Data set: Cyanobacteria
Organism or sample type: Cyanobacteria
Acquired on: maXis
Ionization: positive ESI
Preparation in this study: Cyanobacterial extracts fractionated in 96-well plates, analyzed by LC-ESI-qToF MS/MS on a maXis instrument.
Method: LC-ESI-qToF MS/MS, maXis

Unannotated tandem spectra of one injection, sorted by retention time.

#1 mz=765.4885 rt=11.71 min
```
765.493 / 100
569.305 / 9
568.293 / 36
567.292 / 52
566.887 / 8
498.896 / 12
476.251 / 7
430.915 / 17
362.923 / 15
226.948 / 33
```

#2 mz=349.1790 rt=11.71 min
```
349.182 / 100
347.209 / 4
347.168 / 7
346.205 / 4
314.336 / 5
307.221 / 6
252.159 / 5
215.950 / 5
129.986 / 5
122.103 / 6
```

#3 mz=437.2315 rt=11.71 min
```
437.232 / 100
419.834 / 6
371.815 / 4
321.859 / 3
320.864 / 5
276.285 / 5
195.133 / 5
129.990 / 4
```

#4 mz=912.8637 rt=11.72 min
```
633.261 / 7
522.590 / 14
496.565 / 12
495.566 / 43
494.560 / 100
442.300 / 7
362.917 / 12
236.977 / 7
227.954 / 11
226.950 / 14
```

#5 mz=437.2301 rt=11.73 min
```
437.235 / 100
435.229 / 3
434.348 / 2
389.072 / 3
373.146 / 3
351.068 / 2
320.863 / 3
253.122 / 2
252.879 / 5
158.964 / 3
```

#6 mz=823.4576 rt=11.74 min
```
823.466 / 100
736.456 / 20
607.259 / 25
582.290 / 16
547.241 / 17
538.254 / 31
494.278 / 17
362.927 / 21
226.951 / 31
158.966 / 13
```

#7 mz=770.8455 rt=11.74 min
```
767.500 / 41
766.493 / 27
634.880 / 30
566.895 / 29
498.905 / 25
430.916 / 31
362.932 / 34
227.950 / 20
226.951 / 100
158.963 / 17
```

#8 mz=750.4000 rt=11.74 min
```
750.405 / 10
746.850 / 9
713.384 / 9
712.384 / 32
711.385 / 67
710.387 / 65
709.379 / 100
683.437 / 9
430.920 / 10
226.951 / 13
```

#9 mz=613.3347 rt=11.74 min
```
613.338 / 100
611.684 / 14
611.359 / 10
611.184 / 25
610.390 / 21
572.551 / 10
572.361 / 13
355.067 / 21
284.042 / 10
242.929 / 14
```

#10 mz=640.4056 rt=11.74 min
```
640.414 / 100
638.366 / 21
638.256 / 21
637.510 / 25
637.469 / 25
636.474 / 20
569.294 / 39
282.310 / 19
221.130 / 20
158.965 / 20
```

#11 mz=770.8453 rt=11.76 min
```
767.495 / 11
766.505 / 10
634.890 / 13
566.891 / 12
498.899 / 22
430.918 / 12
362.923 / 9
294.943 / 10
226.950 / 100
158.962 / 12
```

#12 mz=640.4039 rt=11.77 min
```
638.688 / 53
593.333 / 59
518.938 / 52
287.180 / 52
265.965 / 100
252.881 / 56
228.965 / 54
129.986 / 54
122.104 / 53
102.124 / 61
```

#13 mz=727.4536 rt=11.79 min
```
727.455 / 100
725.687 / 10
686.434 / 9
685.433 / 26
657.363 / 13
456.921 / 9
456.832 / 8
288.157 / 8
253.885 / 7
226.950 / 13
```

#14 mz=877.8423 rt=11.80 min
```
874.582 / 82
873.575 / 100
872.568 / 28
596.279 / 40
595.277 / 49
594.274 / 58
593.270 / 57
535.260 / 31
226.948 / 50
158.963 / 29
```

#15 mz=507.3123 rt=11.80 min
```
505.512 / 50
505.331 / 30
504.518 / 28
459.214 / 35
441.302 / 54
437.235 / 100
299.997 / 29
238.951 / 25
199.106 / 30
186.894 / 28
```

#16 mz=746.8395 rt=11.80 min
```
746.846 / 6
711.378 / 16
710.382 / 20
709.378 / 100
693.342 / 9
226.948 / 3
```

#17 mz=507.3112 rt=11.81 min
```
505.258 / 53
504.836 / 43
504.511 / 69
438.257 / 34
437.236 / 100
432.746 / 35
407.182 / 35
381.183 / 37
226.941 / 35
111.039 / 39
```

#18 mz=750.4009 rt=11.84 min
```
713.387 / 4
712.384 / 18
711.382 / 49
710.385 / 49
709.382 / 100
```

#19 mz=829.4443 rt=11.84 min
```
825.645 / 41
631.249 / 80
587.266 / 43
581.224 / 54
555.235 / 76
537.230 / 54
456.853 / 40
430.904 / 45
226.951 / 100
158.961 / 37
```

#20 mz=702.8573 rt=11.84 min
```
700.658 / 14
498.897 / 37
430.914 / 100
362.928 / 21
346.162 / 15
345.158 / 39
289.096 / 22
227.955 / 20
226.951 / 81
158.962 / 30
```

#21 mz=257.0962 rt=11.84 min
```
257.099 / 100
255.222 / 7
255.175 / 9
255.121 / 7
190.972 / 9
189.078 / 11
187.053 / 8
184.100 / 7
146.995 / 11
122.097 / 9
```

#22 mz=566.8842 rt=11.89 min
```
564.649 / 18
498.900 / 20
431.911 / 20
430.914 / 32
362.925 / 62
294.933 / 35
284.294 / 18
265.961 / 20
226.950 / 100
158.963 / 45
```

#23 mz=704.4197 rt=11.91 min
```
704.425 / 84
566.891 / 35
498.897 / 32
430.911 / 100
362.925 / 46
346.163 / 30
345.159 / 55
289.097 / 61
226.950 / 96
158.961 / 26
```

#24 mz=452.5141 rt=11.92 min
```
452.517 / 100
450.264 / 6
408.783 / 6
367.251 / 7
257.305 / 7
226.941 / 7
216.917 / 6
214.077 / 7
170.852 / 7
169.194 / 6
```

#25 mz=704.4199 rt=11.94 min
```
704.421 / 100
701.388 / 12
566.884 / 24
498.896 / 25
430.911 / 85
362.922 / 14
345.158 / 22
289.094 / 13
226.949 / 40
158.963 / 11
```

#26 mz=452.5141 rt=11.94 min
```
452.514 / 100
436.482 / 4
413.272 / 9
394.438 / 4
385.188 / 5
324.347 / 4
317.927 / 6
314.148 / 4
300.330 / 4
242.285 / 4
```

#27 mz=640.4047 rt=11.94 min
```
640.405 / 100
638.594 / 16
637.327 / 15
569.305 / 26
494.561 / 14
362.928 / 15
301.176 / 24
287.160 / 17
284.260 / 16
122.095 / 14
```

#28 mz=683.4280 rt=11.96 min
```
683.431 / 100
681.638 / 5
681.409 / 6
651.420 / 5
614.329 / 5
613.315 / 8
430.909 / 8
226.950 / 20
221.084 / 5
135.003 / 5
```

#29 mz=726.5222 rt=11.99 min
```
726.529 / 100
685.447 / 23
682.482 / 18
681.470 / 35
592.818 / 22
547.408 / 21
463.398 / 15
226.947 / 29
139.041 / 16
119.086 / 35
```

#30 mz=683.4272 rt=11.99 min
```
683.437 / 100
681.427 / 11
680.536 / 7
613.338 / 9
494.554 / 8
430.926 / 9
357.045 / 7
294.935 / 12
226.949 / 14
122.093 / 7
```

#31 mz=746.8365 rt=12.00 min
```
711.381 / 14
710.386 / 27
709.383 / 100
693.351 / 5
```

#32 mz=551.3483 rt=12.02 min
```
549.561 / 63
549.503 / 69
549.415 / 47
483.388 / 70
481.392 / 100
464.695 / 42
431.025 / 53
345.114 / 43
230.178 / 44
159.010 / 47
```

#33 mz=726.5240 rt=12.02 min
```
724.653 / 64
682.642 / 49
658.539 / 68
499.333 / 43
369.141 / 45
320.942 / 96
303.218 / 42
253.938 / 42
227.010 / 100
198.013 / 44
```

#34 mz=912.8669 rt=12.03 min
```
606.058 / 18
496.693 / 13
495.696 / 24
494.689 / 100
431.020 / 17
363.018 / 22
266.050 / 12
266.027 / 29
228.018 / 12
227.010 / 33
```

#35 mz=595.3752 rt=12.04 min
```
592.172 / 46
526.536 / 79
525.561 / 76
510.416 / 44
363.107 / 65
323.150 / 46
289.331 / 53
266.104 / 66
227.069 / 100
159.044 / 78
```

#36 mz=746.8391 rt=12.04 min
```
711.745 / 17
710.746 / 33
709.743 / 100
693.702 / 8
```

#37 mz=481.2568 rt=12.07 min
```
479.516 / 62
479.484 / 48
442.516 / 30
441.523 / 100
244.065 / 29
226.239 / 25
210.147 / 34
209.000 / 31
132.063 / 28
76.019 / 32
```

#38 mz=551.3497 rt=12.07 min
```
549.730 / 36
549.695 / 30
548.853 / 42
548.640 / 30
482.515 / 31
481.506 / 100
464.783 / 31
377.929 / 30
227.071 / 31
209.146 / 31
```

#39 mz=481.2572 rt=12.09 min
```
479.701 / 46
479.477 / 46
461.536 / 31
456.231 / 30
442.519 / 31
441.519 / 100
359.315 / 39
345.210 / 30
298.310 / 32
177.197 / 29
```

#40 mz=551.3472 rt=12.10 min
```
508.802 / 40
481.502 / 100
466.545 / 30
464.757 / 52
425.432 / 45
417.362 / 45
316.309 / 30
311.361 / 32
266.093 / 34
222.079 / 30
```

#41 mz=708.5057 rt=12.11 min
```
664.783 / 30
663.782 / 63
608.693 / 11
607.691 / 13
552.602 / 13
551.597 / 50
496.512 / 30
495.507 / 100
439.418 / 18
383.333 / 8
```

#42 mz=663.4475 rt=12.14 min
```
607.685 / 44
551.602 / 25
497.516 / 14
496.510 / 37
495.505 / 100
440.419 / 29
439.418 / 75
383.323 / 19
363.101 / 14
227.064 / 17
```

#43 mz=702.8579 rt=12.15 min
```
663.775 / 90
607.682 / 18
567.161 / 19
551.594 / 61
495.506 / 82
439.416 / 33
431.121 / 52
363.104 / 39
227.061 / 100
159.040 / 29
```

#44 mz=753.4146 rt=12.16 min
```
712.731 / 24
711.730 / 48
710.732 / 27
709.730 / 61
693.705 / 10
687.774 / 11
686.775 / 45
685.772 / 100
266.092 / 7
94.109 / 17
```

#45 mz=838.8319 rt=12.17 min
```
771.857 / 9
703.214 / 17
635.189 / 12
567.170 / 9
431.125 / 22
363.114 / 9
266.089 / 7
227.062 / 68
174.165 / 8
173.163 / 100
```

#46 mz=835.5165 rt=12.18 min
```
771.213 / 7
703.210 / 11
685.760 / 6
567.165 / 9
431.126 / 5
363.102 / 11
227.063 / 33
176.222 / 5
173.162 / 100
159.042 / 7
```

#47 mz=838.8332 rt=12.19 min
```
703.214 / 20
635.197 / 13
567.175 / 21
499.149 / 8
431.129 / 19
363.107 / 11
227.064 / 54
174.169 / 12
173.163 / 100
165.096 / 8
```

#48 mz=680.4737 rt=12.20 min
```
665.800 / 14
664.787 / 41
663.784 / 100
553.617 / 11
551.605 / 31
497.521 / 13
496.518 / 40
495.511 / 85
440.429 / 12
439.424 / 27
```

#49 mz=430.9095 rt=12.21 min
```
428.953 / 3
415.465 / 3
363.108 / 7
295.087 / 6
229.069 / 3
228.087 / 3
228.067 / 5
227.066 / 100
159.043 / 21
```

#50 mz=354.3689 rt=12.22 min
```
352.375 / 100
217.033 / 76
187.156 / 74
```

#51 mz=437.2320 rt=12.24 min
```
437.228 / 47
406.323 / 65
369.022 / 56
320.945 / 100
303.057 / 54
301.236 / 46
245.164 / 64
234.065 / 48
227.009 / 45
155.108 / 48
```

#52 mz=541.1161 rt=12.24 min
```
539.456 / 100
539.422 / 53
538.724 / 63
507.423 / 61
459.056 / 31
439.713 / 29
281.129 / 34
266.026 / 49
227.007 / 46
122.128 / 40
```

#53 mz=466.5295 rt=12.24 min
```
464.404 / 21
463.895 / 100
463.406 / 26
418.295 / 15
400.227 / 17
390.908 / 15
293.166 / 17
284.883 / 17
266.024 / 65
227.009 / 38
```

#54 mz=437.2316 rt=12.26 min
```
435.407 / 55
435.327 / 100
371.254 / 59
320.946 / 60
301.253 / 45
293.207 / 42
232.160 / 41
231.154 / 44
227.008 / 82
159.003 / 75
```

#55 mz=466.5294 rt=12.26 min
```
464.896 / 25
463.898 / 72
463.465 / 23
463.406 / 43
459.845 / 23
295.013 / 28
266.024 / 74
231.145 / 25
227.008 / 100
160.018 / 27
```

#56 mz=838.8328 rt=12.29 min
```
771.669 / 13
771.045 / 22
703.037 / 31
635.033 / 11
567.028 / 26
363.015 / 14
228.011 / 9
227.008 / 100
173.120 / 14
159.003 / 19
```

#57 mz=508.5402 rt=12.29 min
```
506.688 / 46
506.460 / 76
441.408 / 100
441.370 / 58
327.277 / 51
284.925 / 41
274.884 / 56
231.169 / 47
227.007 / 60
171.106 / 52
```

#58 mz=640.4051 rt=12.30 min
```
637.656 / 38
637.562 / 36
636.171 / 33
569.453 / 100
505.049 / 36
370.222 / 31
338.023 / 33
311.367 / 32
266.025 / 54
227.004 / 64
```

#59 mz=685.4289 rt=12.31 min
```
685.433 / 94
683.431 / 100
655.434 / 7
613.353 / 7
494.567 / 7
481.263 / 7
430.902 / 11
402.349 / 7
226.949 / 17
219.180 / 7
```

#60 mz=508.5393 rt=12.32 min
```
508.543 / 100
506.521 / 9
437.233 / 11
381.188 / 5
304.897 / 9
284.293 / 7
257.292 / 5
256.259 / 7
226.947 / 7
166.091 / 6
```

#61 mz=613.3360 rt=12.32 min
```
613.339 / 100
611.346 / 11
610.450 / 9
609.665 / 11
441.300 / 9
438.511 / 11
273.002 / 11
226.948 / 15
136.115 / 10
130.129 / 9
```

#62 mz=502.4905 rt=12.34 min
```
502.494 / 100
500.520 / 24
459.215 / 24
458.939 / 19
437.233 / 51
432.924 / 10
388.850 / 17
265.968 / 13
228.952 / 17
226.949 / 49
```

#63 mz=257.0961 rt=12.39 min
```
255.290 / 63
255.214 / 60
253.303 / 68
240.286 / 60
239.268 / 100
234.015 / 58
228.198 / 58
208.200 / 71
191.001 / 63
91.006 / 54
```

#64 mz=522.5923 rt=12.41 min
```
520.712 / 100
520.459 / 43
503.443 / 34
485.927 / 57
455.427 / 46
424.888 / 36
320.944 / 33
252.935 / 54
227.010 / 46
115.982 / 35
```

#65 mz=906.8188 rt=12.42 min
```
904.791 / 20
903.790 / 24
839.059 / 21
771.047 / 30
499.025 / 20
494.687 / 19
363.018 / 35
266.025 / 17
227.009 / 100
159.002 / 17
```

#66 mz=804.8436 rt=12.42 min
```
778.044 / 13
635.043 / 19
499.014 / 17
431.018 / 38
363.016 / 39
295.016 / 13
266.026 / 28
228.013 / 13
227.007 / 100
159.002 / 16
```

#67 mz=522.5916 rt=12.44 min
```
522.598 / 100
520.582 / 1
520.532 / 1
519.589 / 1
481.521 / 3
480.515 / 9
388.854 / 1
271.321 / 1
270.313 / 2
252.871 / 1
```

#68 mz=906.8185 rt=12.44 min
```
904.564 / 35
903.564 / 36
770.852 / 31
702.858 / 31
634.878 / 29
498.904 / 26
494.564 / 17
430.911 / 35
362.928 / 33
226.951 / 100
```

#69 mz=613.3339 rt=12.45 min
```
613.343 / 100
611.366 / 13
577.279 / 11
294.949 / 11
269.994 / 9
158.964 / 11
144.934 / 10
136.109 / 11
132.105 / 9
108.077 / 14
```

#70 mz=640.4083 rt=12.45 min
```
640.411 / 100
638.107 / 14
569.317 / 23
379.917 / 15
371.921 / 13
284.266 / 15
226.954 / 15
165.019 / 21
132.983 / 13
125.862 / 15
```

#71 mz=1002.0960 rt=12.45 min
```
523.602 / 10
522.597 / 24
496.568 / 7
495.569 / 28
494.567 / 100
430.909 / 11
362.955 / 7
362.927 / 20
226.950 / 27
224.145 / 8
```

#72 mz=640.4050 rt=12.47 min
```
637.666 / 53
637.564 / 55
637.463 / 60
582.430 / 48
569.462 / 100
431.013 / 42
421.002 / 43
380.023 / 50
231.156 / 43
227.012 / 93
```

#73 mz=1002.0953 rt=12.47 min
```
523.737 / 23
522.733 / 27
499.026 / 17
496.701 / 12
495.696 / 79
494.694 / 100
363.022 / 12
320.955 / 13
266.027 / 15
227.010 / 39
```

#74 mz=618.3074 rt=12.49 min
```
579.434 / 22
577.438 / 54
523.358 / 34
522.360 / 20
521.356 / 61
335.150 / 22
333.152 / 33
317.136 / 37
316.142 / 19
315.138 / 100
```

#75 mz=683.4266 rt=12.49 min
```
681.651 / 50
615.480 / 47
613.501 / 60
551.457 / 47
431.468 / 45
349.265 / 45
301.204 / 46
227.008 / 100
223.124 / 51
159.006 / 70
```

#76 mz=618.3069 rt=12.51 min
```
580.283 / 14
579.282 / 39
578.286 / 39
577.281 / 100
523.219 / 35
522.223 / 19
521.219 / 67
333.063 / 19
317.051 / 19
315.054 / 48
```

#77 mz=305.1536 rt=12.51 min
```
305.153 / 100
303.141 / 8
303.097 / 13
245.103 / 5
184.882 / 5
129.980 / 5
```

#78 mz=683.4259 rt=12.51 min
```
683.428 / 100
681.379 / 10
616.372 / 7
614.338 / 10
613.331 / 14
430.913 / 10
252.879 / 8
229.095 / 7
226.947 / 14
218.922 / 8
```

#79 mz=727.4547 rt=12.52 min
```
727.450 / 100
725.455 / 10
687.427 / 9
686.435 / 10
685.432 / 26
662.077 / 9
657.358 / 10
550.744 / 8
265.973 / 12
226.952 / 23
```
